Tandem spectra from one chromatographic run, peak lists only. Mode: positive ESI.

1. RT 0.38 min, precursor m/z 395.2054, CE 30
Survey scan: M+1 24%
{"mzs": [52.9733, 111.9490, 329.1890, 395.2055],
 "intensities": [228, 213, 269, 999]}

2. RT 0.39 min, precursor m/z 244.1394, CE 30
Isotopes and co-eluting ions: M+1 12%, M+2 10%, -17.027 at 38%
{"mzs": [50.0244, 101.0091, 119.0193, 124.0246, 137.0296, 142.0351, 160.0453, 161.0661, 179.0767],
 "intensities": [55, 141, 999, 87, 384, 630, 192, 707, 772]}

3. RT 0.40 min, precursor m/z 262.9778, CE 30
{"mzs": [65.0211, 72.9150, 119.0191, 124.1462, 161.0660, 161.1808, 179.0757, 195.0260],
 "intensities": [345, 353, 842, 409, 999, 380, 747, 467]}

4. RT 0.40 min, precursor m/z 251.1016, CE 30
{"mzs": [52.0412, 59.0500, 69.0368, 94.9307, 141.8830],
 "intensities": [409, 999, 439, 798, 455]}

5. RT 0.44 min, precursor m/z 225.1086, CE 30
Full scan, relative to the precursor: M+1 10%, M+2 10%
{"mzs": [66.9653, 82.9069, 101.0093, 119.0194, 124.0248, 137.0296, 142.0352, 146.0526, 152.1480, 160.0459, 161.0661, 179.0406, 179.0765, 184.0823, 202.0937],
 "intensities": [22, 25, 157, 677, 76, 313, 999, 25, 25, 385, 369, 42, 321, 34, 39]}

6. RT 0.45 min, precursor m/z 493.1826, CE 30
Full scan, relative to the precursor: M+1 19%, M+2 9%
{"mzs": [50.9149, 66.0334, 293.0739, 299.9300, 395.2050, 424.9467],
 "intensities": [267, 263, 306, 314, 999, 306]}

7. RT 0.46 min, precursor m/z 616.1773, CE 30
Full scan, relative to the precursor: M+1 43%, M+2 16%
{"mzs": [61.8967, 70.9006, 107.9139, 135.9357, 154.9623, 173.8535, 202.0461, 269.2429],
 "intensities": [766, 870, 803, 770, 836, 749, 781, 999]}

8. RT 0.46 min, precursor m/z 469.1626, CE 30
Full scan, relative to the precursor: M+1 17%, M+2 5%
{"mzs": [53.0036, 56.7061, 58.4025, 66.9087, 79.5665, 91.5495, 91.5558, 95.5536, 98.8294, 419.3385],
 "intensities": [271, 317, 281, 276, 282, 534, 999, 324, 301, 373]}

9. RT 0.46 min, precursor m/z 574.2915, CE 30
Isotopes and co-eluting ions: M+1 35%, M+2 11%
{"mzs": [104.1075, 143.1902, 205.8158, 222.1466, 452.7518, 515.2132],
 "intensities": [999, 315, 285, 323, 330, 389]}

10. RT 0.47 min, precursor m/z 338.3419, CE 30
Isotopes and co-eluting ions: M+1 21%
{"mzs": [59.4368, 81.2523, 91.5535, 97.8324, 185.6308, 195.5986, 275.1836],
 "intensities": [312, 316, 999, 314, 324, 301, 348]}

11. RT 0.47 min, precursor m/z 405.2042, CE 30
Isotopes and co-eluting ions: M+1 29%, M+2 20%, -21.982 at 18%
{"mzs": [52.8674, 53.7938, 61.2637, 75.8886, 76.6535, 91.5530, 96.7003, 180.5882, 304.5543, 335.3410],
 "intensities": [733, 677, 744, 753, 835, 901, 856, 999, 982, 935]}

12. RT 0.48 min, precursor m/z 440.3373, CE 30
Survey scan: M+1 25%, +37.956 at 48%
{"mzs": [50.6584, 61.8043, 85.0291, 91.5528, 127.1790, 180.3734, 440.3365],
 "intensities": [453, 467, 542, 999, 690, 549, 964]}

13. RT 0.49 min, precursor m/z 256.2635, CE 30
{"mzs": [51.6621, 54.4913, 61.9582, 64.1262, 78.6773, 82.6351, 91.5515, 256.2634],
 "intensities": [445, 422, 515, 459, 530, 541, 837, 999]}

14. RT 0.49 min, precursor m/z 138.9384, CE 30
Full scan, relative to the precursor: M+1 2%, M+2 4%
{"mzs": [83.0611, 110.0212, 110.0844],
 "intensities": [997, 540, 999]}

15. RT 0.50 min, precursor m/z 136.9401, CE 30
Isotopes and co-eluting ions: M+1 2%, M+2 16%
{"mzs": [123.0585, 136.9399],
 "intensities": [945, 999]}

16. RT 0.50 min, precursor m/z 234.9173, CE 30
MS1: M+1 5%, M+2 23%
{"mzs": [75.6959, 78.6106, 91.5555, 108.9772, 136.9403, 155.9818, 164.7688],
 "intensities": [22, 25, 57, 25, 999, 26, 32]}

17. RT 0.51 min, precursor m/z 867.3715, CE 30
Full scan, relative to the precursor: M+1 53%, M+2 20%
{"mzs": [63.9267, 76.8724, 125.9440, 199.9648, 453.1675],
 "intensities": [155, 142, 163, 146, 999]}

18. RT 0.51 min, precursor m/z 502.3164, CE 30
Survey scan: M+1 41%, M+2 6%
{"mzs": [76.0235, 88.1128, 217.8904, 249.1088],
 "intensities": [85, 999, 113, 94]}

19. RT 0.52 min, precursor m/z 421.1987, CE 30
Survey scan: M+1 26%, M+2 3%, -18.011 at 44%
{"mzs": [53.4845, 57.9965, 87.6249, 91.5538, 94.6310, 101.4339, 123.4484, 141.9773, 307.6859],
 "intensities": [306, 384, 407, 999, 356, 354, 346, 439, 413]}

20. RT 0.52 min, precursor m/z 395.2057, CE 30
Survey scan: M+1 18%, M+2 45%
{"mzs": [73.9864, 107.1334, 197.9487, 214.8307, 261.9913, 330.3671, 352.0546],
 "intensities": [728, 868, 844, 845, 896, 898, 999]}

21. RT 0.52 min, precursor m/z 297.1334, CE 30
{"mzs": [56.3032, 59.4857, 60.4166, 72.5867, 82.1418, 89.3494, 91.5503, 91.5563, 120.7659, 121.5680, 130.0743, 133.0653, 144.5931, 203.7431, 218.3719, 256.2634, 276.4892],
 "intensities": [98, 126, 109, 119, 124, 125, 241, 255, 128, 135, 122, 999, 168, 140, 171, 381, 170]}

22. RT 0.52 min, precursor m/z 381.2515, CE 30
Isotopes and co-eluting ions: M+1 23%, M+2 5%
{"mzs": [133.8852, 142.0275, 323.2474, 381.2506],
 "intensities": [372, 327, 396, 999]}

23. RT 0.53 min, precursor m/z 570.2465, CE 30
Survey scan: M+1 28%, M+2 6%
{"mzs": [68.9722, 75.1022, 156.0425, 505.1672],
 "intensities": [121, 100, 999, 140]}

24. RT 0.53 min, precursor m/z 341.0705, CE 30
{"mzs": [101.9839, 109.0287, 124.0094, 127.0391, 144.9261, 160.9007, 176.8749, 207.0058],
 "intensities": [542, 931, 582, 760, 704, 660, 702, 999]}

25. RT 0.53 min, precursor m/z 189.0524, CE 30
{"mzs": [60.0819, 71.9124, 84.0815, 84.9650, 102.1254, 130.0863],
 "intensities": [256, 185, 797, 187, 205, 999]}

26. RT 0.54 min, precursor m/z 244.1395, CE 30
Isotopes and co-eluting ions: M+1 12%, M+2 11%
{"mzs": [101.0093, 119.0194, 124.0250, 137.0298, 142.0353, 160.0453, 161.0662, 179.0402, 179.0766, 184.0821, 202.0945],
 "intensities": [199, 999, 41, 403, 496, 242, 719, 50, 553, 53, 32]}

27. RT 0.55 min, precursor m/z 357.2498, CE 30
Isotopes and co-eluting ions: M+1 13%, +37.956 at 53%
{"mzs": [138.8286, 176.8758, 338.0425, 357.2469],
 "intensities": [207, 303, 239, 999]}

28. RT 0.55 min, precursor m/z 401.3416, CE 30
{"mzs": [53.0241, 60.9376, 112.8847, 119.8831, 136.9405, 401.3391],
 "intensities": [281, 300, 400, 376, 504, 999]}

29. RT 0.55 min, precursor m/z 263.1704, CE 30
{"mzs": [53.9666, 86.9337, 101.0092, 112.8805, 119.0195, 137.0299, 161.0664, 164.1718, 179.0762, 196.8731],
 "intensities": [136, 131, 211, 134, 999, 391, 819, 155, 862, 140]}

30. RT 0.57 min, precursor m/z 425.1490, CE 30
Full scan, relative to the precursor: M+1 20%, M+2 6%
{"mzs": [152.0950, 175.1299, 254.2846, 390.6612, 425.1506],
 "intensities": [356, 395, 376, 384, 999]}

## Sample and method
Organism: Homo sapiens
Acquired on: Thermo Q Exactive Orbitrap
This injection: material: whole blood; method: reversed-phase C18, positive mode; clinical group: healthy control; extract: methanol; sample source: Whole blood; chromatography: Reversed phase; Phenomenex Kinetex C18 (30 x 2.1mm,1.7um)
Title: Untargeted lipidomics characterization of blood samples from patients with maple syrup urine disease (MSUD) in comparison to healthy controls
